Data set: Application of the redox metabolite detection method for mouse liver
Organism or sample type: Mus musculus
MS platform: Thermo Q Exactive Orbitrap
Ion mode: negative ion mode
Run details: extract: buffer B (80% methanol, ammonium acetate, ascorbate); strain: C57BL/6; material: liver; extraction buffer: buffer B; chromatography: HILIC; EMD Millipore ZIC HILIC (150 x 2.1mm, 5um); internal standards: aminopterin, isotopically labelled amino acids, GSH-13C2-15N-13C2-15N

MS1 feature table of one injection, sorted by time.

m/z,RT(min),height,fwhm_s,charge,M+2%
365.053,10.54,3.7e4,7,-,-
323.048,10.54,3.4e4,12,-,-
379.930,10.54,3.0e4,9,-,-
153.092,10.54,2.9e4,28,-,-
182.010,10.54,2.8e4,35,-,-
395.064,10.54,2.8e4,5,-,-
321.027,10.54,2.7e4,10,-,-
348.971,10.54,2.3e4,7,-,-
407.024,10.54,2.2e4,11,-,-
379.033,10.56,6.9e4,10,-,-
261.007,10.56,2.8e4,10,-,-
455.925,10.56,2.3e4,11,-,-
237.989,10.57,1.3e5,10,-,-
206.031,10.57,1.2e5,13,-,-
136.962,10.57,7.1e4,42,-,-
420.022,10.57,6.2e4,10,-,-
337.078,10.57,5.8e4,17,-,-
252.973,10.57,4.2e4,14,-,-
356.862,10.57,3.8e4,18,-,-
316.938,10.57,3.6e4,14,-,-
503.196,10.57,3.4e4,11,-,-
363.002,10.57,2.6e4,11,-,-
564.977,10.57,2.3e4,11,-,-
163.113,10.57,2.2e4,13,-,-
326.989,10.59,7.0e4,10,-,-
412.883,10.61,1.8e5,12,-,-
334.880,10.61,1.4e5,12,-,-
453.066,10.61,1.3e5,12,1,-
118.952,10.61,1.1e5,42,-,-
275.022,10.61,8.0e4,10,-,-
335.043,10.61,7.7e4,11,1,-
319.012,10.61,7.6e4,11,-,-
416.967,10.61,5.8e4,11,-,-
291.012,10.61,5.0e4,14,-,-
414.847,10.61,4.9e4,9,-,-
106.023,10.61,4.4e4,22,-,-
512.823,10.61,3.3e4,12,-,-
436.828,10.61,3.3e4,9,-,-
272.947,10.61,2.8e4,9,-,-
534.804,10.61,2.7e4,11,-,-
201.113,10.61,2.7e4,28,-,-
409.146,10.61,2.6e4,13,-,-
274.025,10.61,2.5e4,8,-,-
162.958,10.61,2.5e4,18,-,-
443.160,10.61,2.4e4,13,-,-
450.829,10.61,2.4e4,16,-,-
238.977,10.61,2.2e4,10,-,-
276.895,10.61,2.2e4,24,-,-
489.180,10.63,2.3e4,11,-,-
334.047,10.63,2.3e4,9,-,-
444.034,10.63,2.2e4,11,-,-
292.924,10.65,1.7e5,11,-,-
340.125,10.65,1.4e5,3,-,-
168.991,10.65,9.9e4,13,-,-
152.927,10.65,9.2e4,48,-,-
532.843,10.65,8.2e4,11,-,-
268.983,10.65,8.0e4,10,-,-
437.034,10.65,7.5e4,11,-,-
337.059,10.65,6.5e4,7,-,-
448.114,10.65,5.6e4,3,-,-
277.038,10.65,5.5e4,8,-,-
98.974,10.65,5.3e4,22,-,-
307.115,10.65,5.1e4,6,-,-
136.950,10.65,4.5e4,39,-,-
72.993,10.65,4.4e4,22,-,-
431.037,10.65,4.2e4,9,-,-
381.049,10.65,4.1e4,12,-,-
96.966,10.65,3.9e4,18,-,-
423.162,10.65,3.9e4,9,-,-
234.914,10.65,3.8e4,4,-,-
96.973,10.65,3.6e4,15,-,-
214.883,10.65,3.1e4,20,-,-
252.924,10.65,3.1e4,21,-,-
421.006,10.65,3.1e4,11,-,-
330.880,10.65,2.8e4,13,-,-
232.902,10.65,2.7e4,13,-,-
454.976,10.65,2.7e4,9,-,-
397.080,10.65,2.6e4,13,-,-
157.051,10.65,2.3e4,50,-,-
615.120,10.65,2.2e4,7,-,-
526.824,10.65,2.2e4,9,-,-
548.806,10.65,2.2e4,12,-,-
476.959,10.67,1.2e5,13,-,-
236.903,10.67,9.8e4,17,-,-
519.052,10.67,9.1e4,12,1,-
412.870,10.67,3.1e4,13,-,-
652.802,10.67,2.2e4,10,-,-
75.009,10.68,1.7e5,26,-,-
378.982,10.68,1.4e5,18,1,-
434.865,10.68,1.4e5,14,-,-
596.919,10.68,5.1e4,10,-,-
158.925,10.68,4.6e4,13,-,-
574.938,10.68,4.2e4,13,-,-
554.825,10.68,3.9e4,13,-,-
601.140,10.68,3.6e4,24,-,-
330.871,10.68,3.4e4,16,-,-
694.898,10.68,3.3e4,11,-,-
155.071,10.68,3.2e4,48,-,-
96.960,10.68,3.2e4,13,-,-
232.894,10.68,3.2e4,13,-,-
254.876,10.68,3.0e4,41,-,-
454.839,10.68,2.9e4,13,-,-
117.056,10.68,2.9e4,197,-,-
428.847,10.68,2.4e4,14,-,-
337.000,10.68,2.4e4,17,-,-
261.038,10.70,1.1e5,13,-,-
456.847,10.70,3.4e4,19,-,-
359.016,10.70,2.3e4,7,-,-
198.918,10.72,1.5e5,22,-,-
336.888,10.72,1.1e5,19,-,-
220.900,10.72,4.1e4,24,-,-
146.994,10.72,3.6e4,15,-,-
498.940,10.72,3.2e4,13,-,-
133.021,10.72,3.1e4,11,-,-
348.026,10.72,2.8e4,12,-,-
288.120,10.72,2.7e4,12,-,-
352.853,10.72,2.7e4,5,-,-
305.212,10.72,2.6e4,55,-,-
166.023,10.72,2.5e4,37,-,-
238.911,10.76,6.8e4,27,-,-
221.060,10.76,5.9e4,10,-,-
274.141,10.76,2.7e4,12,-,-
626.931,10.76,2.2e4,11,-,-
349.023,10.78,8.4e4,11,-,-
409.044,10.78,5.9e4,11,1,-
355.071,10.78,2.4e4,14,-,-
408.048,10.78,2.3e4,9,-,-
393.012,10.79,1.3e5,10,1,-
286.060,10.79,1.0e5,4,-,-
328.938,10.79,9.8e4,17,-,-
411.059,10.79,9.1e4,5,-,-
467.045,10.79,8.5e4,14,1,-
351.038,10.79,6.1e4,7,-,-
135.024,10.79,4.9e4,9,-,-
395.064,10.79,4.6e4,4,-,-
475.031,10.79,4.0e4,12,-,-
392.016,10.79,3.8e4,8,-,-
519.190,10.79,3.1e4,22,-,-
571.046,10.79,2.6e4,9,-,-
446.977,10.79,2.4e4,13,-,-
277.033,10.79,2.4e4,18,-,-
216.916,10.79,2.2e4,18,-,-
549.063,10.81,6.4e4,12,1,-
506.969,10.81,5.7e4,12,-,-
579.075,10.83,5.2e4,11,1,-
348.956,10.83,4.7e4,16,-,-
533.206,10.83,4.4e4,21,-,-
326.974,10.85,5.6e4,19,-,-
299.015,10.85,3.0e4,14,-,-
212.033,10.87,1.3e5,13,-,-
408.993,10.87,1.2e5,14,-,-
199.001,10.87,1.1e5,15,-,-
228.997,10.87,1.1e5,22,-,-
473.170,10.87,6.0e4,21,1,-
160.962,10.87,5.2e4,13,-,-
157.012,10.87,5.1e4,22,-,-
224.083,10.87,4.2e4,18,-,-
203.068,10.87,3.6e4,15,-,-
213.143,10.87,3.0e4,9,-,-
217.035,10.87,2.7e4,15,-,-
290.967,10.87,2.6e4,4,-,-
547.222,10.87,2.5e4,23,-,-
94.030,10.87,2.4e4,22,-,-
390.955,10.87,2.3e4,11,-,-
519.036,10.87,2.2e4,9,-,-
387.118,10.89,9.8e4,13,-,-
367.011,10.89,2.8e4,13,-,-
319.044,10.90,1.3e5,15,1,-
166.054,10.90,5.5e4,15,-,-
415.037,10.90,4.3e4,11,-,-
505.040,10.90,4.1e4,12,-,-
346.948,10.90,3.5e4,20,-,-
141.019,10.90,3.2e4,26,-,-
341.109,10.90,3.1e4,10,-,-
93.019,10.90,3.0e4,11,-,-
199.098,10.90,2.9e4,101,-,-
503.162,10.90,2.7e4,26,-,-
501.201,10.90,2.6e4,11,-,-
535.037,10.92,4.4e4,21,-,-
135.025,10.94,6.1e4,18,-,-
169.087,10.94,4.4e4,95,-,-
310.989,10.94,4.3e4,23,-,-
453.021,10.94,3.8e4,13,-,-
162.093,10.94,2.5e4,15,-,-
467.034,10.94,2.2e4,7,-,-
282.522,10.96,7.9e4,15,-,-
402.996,10.98,1.8e5,14,1,-
104.035,10.98,1.6e5,18,-,-
135.036,10.98,6.1e4,9,-,-
116.080,10.98,3.9e4,24,-,-
392.028,10.98,3.7e4,10,-,-
253.086,10.98,3.2e4,13,-,-
340.125,10.98,3.0e4,24,-,-
630.996,10.98,2.3e4,9,-,-
112.988,10.98,2.3e4,13,-,-
391.032,10.98,2.2e4,7,-,-
685.011,11.01,1.2e5,13,-,-
325.520,11.01,9.0e4,11,-,-
527.957,11.01,8.1e4,18,-,-
706.993,11.01,6.4e4,11,-,-
